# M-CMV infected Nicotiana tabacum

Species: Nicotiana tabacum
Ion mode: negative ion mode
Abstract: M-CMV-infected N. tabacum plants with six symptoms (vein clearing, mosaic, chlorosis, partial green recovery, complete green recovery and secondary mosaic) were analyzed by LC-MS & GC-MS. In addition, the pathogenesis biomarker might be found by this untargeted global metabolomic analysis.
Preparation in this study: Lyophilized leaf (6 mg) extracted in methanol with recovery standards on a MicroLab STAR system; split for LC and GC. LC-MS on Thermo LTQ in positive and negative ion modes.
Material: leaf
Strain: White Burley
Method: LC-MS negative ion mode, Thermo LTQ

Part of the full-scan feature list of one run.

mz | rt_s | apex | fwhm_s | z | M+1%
242.1 | 75 | 6.2e3 | 3 | 1 | 20
244.0 | 76 | 1.3e4 | 3 | 1 | 13
297.1 | 77 | 5.6e3 | 3 | 1 | 19
208.0 | 77 | 8.2e3 | 2 | - | -
500.2 | 80 | 1.2e4 | 2 | 1 | 26
243.0 | 82 | 2.6e5 | 2 | 1 | 10
487.0 | 82 | 1.8e4 | 2 | 1 | 24
111.0 | 82 | 1.6e4 | 1 | - | -
288.9 | 82 | 8.6e3 | 2 | 1 | 27
342.7 | 82 | 8.5e3 | 2 | - | -
306.0 | 82 | 3.3e4 | 3 | 1 | 19
279.0 | 83 | 1.5e4 | 2 | 1 | 15
377.0 | 83 | 1.3e4 | 2 | 1 | 19
191.0 | 83 | 7.7e3 | 2 | - | -
133.0 | 83 | 5.6e5 | 2 | 1 | 7
130.2 | 84 | 2.5e4 | 2 | 1 | 18
218.1 | 85 | 6.8e4 | 2 | 1 | 11
236.9 | 86 | 1.0e4 | 2 | 1 | 9
243.0 | 87 | 6.1e4 | 2 | 1 | 11
346.1 | 87 | 2.7e4 | 2 | 1 | 12
166.0 | 88 | 9.6e3 | 4 | - | -
216.0 | 88 | 7.3e3 | 2 | - | -
372.1 | 93 | 2.4e4 | 1 | 1 | 14
385.1 | 94 | 3.4e4 | 2 | 1 | 20
138.0 | 94 | 5.4e3 | 3 | - | -
206.9 | 95 | 5.5e3 | 2 | 1 | 16
282.0 | 95 | 2.4e4 | 1 | - | -
134.0 | 96 | 2.3e5 | 2 | 1 | 8
197.0 | 96 | 4.1e4 | 2 | 1 | 9
260.8 | 96 | 2.0e4 | 2 | 1 | 13
293.1 | 96 | 1.4e4 | 2 | 1 | 12
232.1 | 97 | 8.6e3 | 2 | 1 | 15
293.1 | 99 | 1.6e4 | 2 | 1 | 14
446.2 | 99 | 7.7e3 | 3 | 1 | 25
357.2 | 100 | 6.6e3 | 2 | 1 | 21
330.1 | 103 | 1.9e4 | 2 | 1 | 14
146.0 | 103 | 7.0e3 | 33 | - | -
136.0 | 104 | 1.4e4 | 2 | - | -
187.0 | 104 | 6.8e3 | 2 | - | -
372.1 | 105 | 6.4e3 | 2 | 1 | 17
307.1 | 108 | 1.2e4 | 1 | 1 | 16
251.1 | 108 | 1.1e4 | 2 | 1 | 12
504.2 | 109 | 7.3e3 | 2 | 1 | 25
355.0 | 112 | 8.9e3 | 2 | 1 | 17
504.3 | 112 | 5.4e3 | 2 | 1 | 25
172.1 | 115 | 1.6e5 | 2 | 1 | 10
171.1 | 115 | 7.3e4 | 2 | - | -
342.1 | 115 | 5.2e3 | 2 | 1 | 28
170.1 | 115 | 5.0e4 | 2 | - | -
169.1 | 115 | 1.7e4 | 2 | - | -
337.1 | 116 | 1.5e4 | 2 | 1 | 15
164.1 | 117 | 5.8e4 | 2 | - | -
367.1 | 128 | 1.4e4 | 2 | 1 | 19
208.1 | 130 | 1.0e6 | 2 | 1 | 13
417.1 | 130 | 1.9e5 | 2 | 1 | 28
625.7 | 130 | 1.3e4 | 3 | 1 | 34
439.3 | 130 | 1.2e4 | 2 | 1 | 34
415.3 | 130 | 7.8e3 | 3 | - | -
253.2 | 130 | 5.8e3 | 2 | - | -
416.4 | 130 | 3.5e4 | 2 | - | -
254.0 | 130 | 1.5e4 | 2 | - | -
664.4 | 130 | 1.3e4 | 2 | 1 | 46
648.4 | 130 | 1.1e4 | 2 | 1 | 53
455.3 | 130 | 6.0e3 | 2 | 1 | 36
203.1 | 131 | 2.6e4 | 2 | 1 | 13
351.1 | 136 | 8.3e3 | 2 | 1 | 15
307.1 | 136 | 5.7e3 | 3 | 1 | 20
368.0 | 137 | 1.6e4 | 2 | 1 | 19
307.2 | 140 | 7.6e3 | 2 | 1 | 16
279.1 | 140 | 5.9e3 | 2 | 1 | 21
526.0 | 142 | 5.7e3 | 2 | 1 | 23
368.0 | 144 | 2.0e4 | 2 | 1 | 20
350.1 | 144 | 1.0e4 | 2 | 1 | 23
299.2 | 145 | 1.3e4 | 2 | 1 | 15
337.1 | 145 | 6.4e3 | 2 | 1 | 18
194.9 | 148 | 8.0e3 | 2 | 1 | 8
349.2 | 149 | 8.4e3 | 2 | - | -
351.2 | 150 | 5.7e4 | 2 | 1 | 15
126.1 | 154 | 2.0e4 | 3 | - | -
467.2 | 154 | 1.3e4 | 2 | 1 | 21
146.0 | 160 | 5.6e3 | 45 | - | -
319.1 | 161 | 2.0e4 | 2 | 1 | 21
261.1 | 163 | 1.1e4 | 2 | 1 | 15
319.0 | 164 | 1.2e4 | 3 | 1 | 17
175.1 | 164 | 6.6e3 | 2 | - | -
683.1 | 166 | 5.2e3 | 2 | 1 | 40
472.3 | 167 | 8.9e3 | 2 | 1 | 21
171.1 | 169 | 7.3e3 | 11 | - | -
686.3 | 175 | 1.7e4 | 2 | 1 | 40
293.2 | 175 | 5.4e3 | 2 | 1 | 20
363.2 | 175 | 5.2e3 | 2 | 1 | 22
396.3 | 176 | 1.9e4 | 3 | - | -
92.2 | 176 | 7.1e3 | 175 | - | -
823.0 | 176 | 5.1e3 | 2 | 1 | 55
198.1 | 176 | 1.5e6 | 3 | 1 | 11
200.1 | 176 | 4.6e5 | 2 | 1 | 9
397.0 | 176 | 2.0e5 | 2 | 1 | 30
398.9 | 176 | 1.2e5 | 2 | 1 | 23
401.1 | 176 | 5.7e4 | 2 | 1 | 12
600.1 | 176 | 3.7e4 | 2 | 1 | 30
602.1 | 176 | 1.5e4 | 2 | 1 | 32
419.2 | 176 | 1.2e4 | 3 | 1 | 24
421.2 | 176 | 9.9e3 | 2 | 1 | 21
234.0 | 176 | 9.1e3 | 2 | 1 | 18
244.0 | 176 | 8.8e3 | 3 | 1 | 28
821.0 | 176 | 8.7e3 | 3 | 1 | 53
636.2 | 176 | 8.6e3 | 2 | 1 | 26
620.2 | 176 | 8.4e3 | 2 | 1 | 48
282.0 | 176 | 8.0e3 | 3 | - | -
634.2 | 176 | 7.4e3 | 2 | 1 | 39
618.2 | 176 | 7.4e3 | 2 | 1 | 45
819.0 | 176 | 7.3e3 | 3 | 1 | 78
437.2 | 176 | 6.8e3 | 3 | 1 | 26
236.1 | 176 | 5.2e3 | 2 | - | -
467.9 | 177 | 1.6e4 | 2 | 1 | 33
269.1 | 177 | 1.2e4 | 2 | 1 | 27
702.3 | 177 | 1.4e4 | 2 | - | -
681.1 | 179 | 1.7e4 | 2 | 1 | 28
855.2 | 179 | 7.7e3 | 2 | 1 | 45
188.9 | 182 | 1.0e4 | 2 | 1 | 17
190.9 | 182 | 6.6e3 | 2 | 1 | 21
227.1 | 182 | 5.9e3 | 3 | - | -
255.1 | 182 | 1.7e4 | 3 | - | -
215.1 | 182 | 5.6e3 | 2 | 1 | 15
686.3 | 185 | 1.4e4 | 2 | 1 | 36
385.2 | 185 | 7.1e3 | 2 | 1 | 23
869.4 | 188 | 6.7e3 | 3 | 1 | 45
387.1 | 188 | 7.9e3 | 2 | 1 | 24
242.1 | 190 | 4.6e5 | 3 | 1 | 13
244.0 | 190 | 4.2e5 | 2 | 1 | 10
486.9 | 190 | 5.8e4 | 2 | 1 | 35
484.8 | 190 | 3.9e4 | 2 | - | -
488.8 | 190 | 3.1e4 | 2 | 1 | 22
486.2 | 190 | 2.1e4 | 2 | - | -
509.1 | 190 | 7.8e3 | 2 | 1 | 21
327.9 | 190 | 6.3e3 | 3 | 1 | 26
325.9 | 190 | 5.5e3 | 3 | - | -
777.8 | 191 | 1.0e4 | 2 | 1 | 36
779.8 | 191 | 9.0e3 | 2 | 1 | 36
484.3 | 191 | 7.6e3 | 3 | - | -
839.5 | 191 | 3.6e4 | 4 | 1 | 48
229.1 | 193 | 5.2e3 | 3 | 1 | 20
698.4 | 194 | 6.8e4 | 2 | 1 | 38
535.2 | 195 | 2.8e4 | 4 | 1 | 24
598.1 | 195 | 8.1e3 | 5 | 1 | 31
381.3 | 196 | 1.6e4 | 3 | 1 | 19
415.2 | 199 | 5.7e3 | 3 | 1 | 25
521.1 | 199 | 5.4e3 | 2 | 1 | 27
803.1 | 199 | 7.2e3 | 2 | 1 | 38
837.4 | 199 | 7.2e3 | 2 | 1 | 63
821.3 | 201 | 8.4e3 | 2 | 1 | 38
417.2 | 202 | 9.4e3 | 2 | 1 | 26
449.2 | 207 | 3.3e4 | 2 | 1 | 22
837.3 | 207 | 9.9e3 | 3 | 1 | 48
299.2 | 212 | 2.2e4 | 3 | 1 | 18
169.1 | 214 | 5.3e3 | 3 | - | -
431.3 | 215 | 6.1e3 | 2 | 1 | 29
299.2 | 215 | 7.9e3 | 3 | 1 | 20
835.4 | 216 | 5.4e3 | 2 | 1 | 40
431.3 | 218 | 1.8e4 | 2 | 1 | 25
821.4 | 219 | 2.8e5 | 2 | 1 | 42
843.3 | 219 | 9.4e3 | 2 | 1 | 39
698.4 | 221 | 9.9e3 | 3 | 1 | 42
463.2 | 223 | 6.3e3 | 3 | 1 | 22
341.2 | 224 | 5.1e3 | 2 | - | -
83.0 | 225 | 7.3e3 | 135 | 1 | 6
803.4 | 225 | 5.6e3 | 3 | 1 | 47
517.2 | 227 | 9.5e3 | 3 | 1 | 29
821.2 | 227 | 5.5e3 | 2 | - | -
803.4 | 228 | 6.7e3 | 2 | 1 | 53
835.4 | 229 | 2.1e5 | 2 | 1 | 47
401.3 | 229 | 1.2e4 | 2 | 1 | 11
341.2 | 229 | 8.6e3 | 2 | 1 | 21
357.2 | 230 | 8.2e3 | 2 | 1 | 19
805.4 | 233 | 2.0e4 | 2 | 1 | 47
146.0 | 234 | 5.3e3 | 19 | - | -
413.2 | 236 | 1.9e4 | 2 | 1 | 20
357.2 | 237 | 1.4e4 | 3 | 1 | 15
819.2 | 239 | 1.5e4 | 2 | 1 | 46
242.2 | 244 | 3.3e4 | 2 | 1 | 17
821.5 | 247 | 5.1e3 | 3 | - | -
158.1 | 249 | 1.4e6 | 3 | 1 | 8
805.4 | 249 | 5.7e5 | 2 | 1 | 42
402.9 | 249 | 8.2e3 | 2 | - | -
204.1 | 249 | 5.1e3 | 3 | - | -
157.3 | 249 | 2.4e5 | 2 | - | -
156.4 | 249 | 5.2e4 | 3 | - | -
402.3 | 249 | 1.3e4 | 2 | - | -
827.5 | 249 | 8.1e3 | 5 | 1 | 73
327.3 | 249 | 8.5e5 | 2 | 1 | 19
654.9 | 249 | 3.5e4 | 2 | 1 | 31
93.0 | 249 | 1.9e4 | 273 | - | -
363.1 | 249 | 1.6e4 | 2 | 1 | 23
654.2 | 249 | 8.4e3 | 3 | - | -
365.1 | 249 | 6.4e3 | 2 | 1 | 25
349.3 | 250 | 8.4e3 | 2 | 1 | 23
155.2 | 250 | 7.2e3 | 3 | - | -
803.4 | 251 | 1.3e4 | 5 | - | -
321.1 | 253 | 5.2e3 | 3 | 1 | 14
835.4 | 256 | 1.2e4 | 2 | 1 | 39
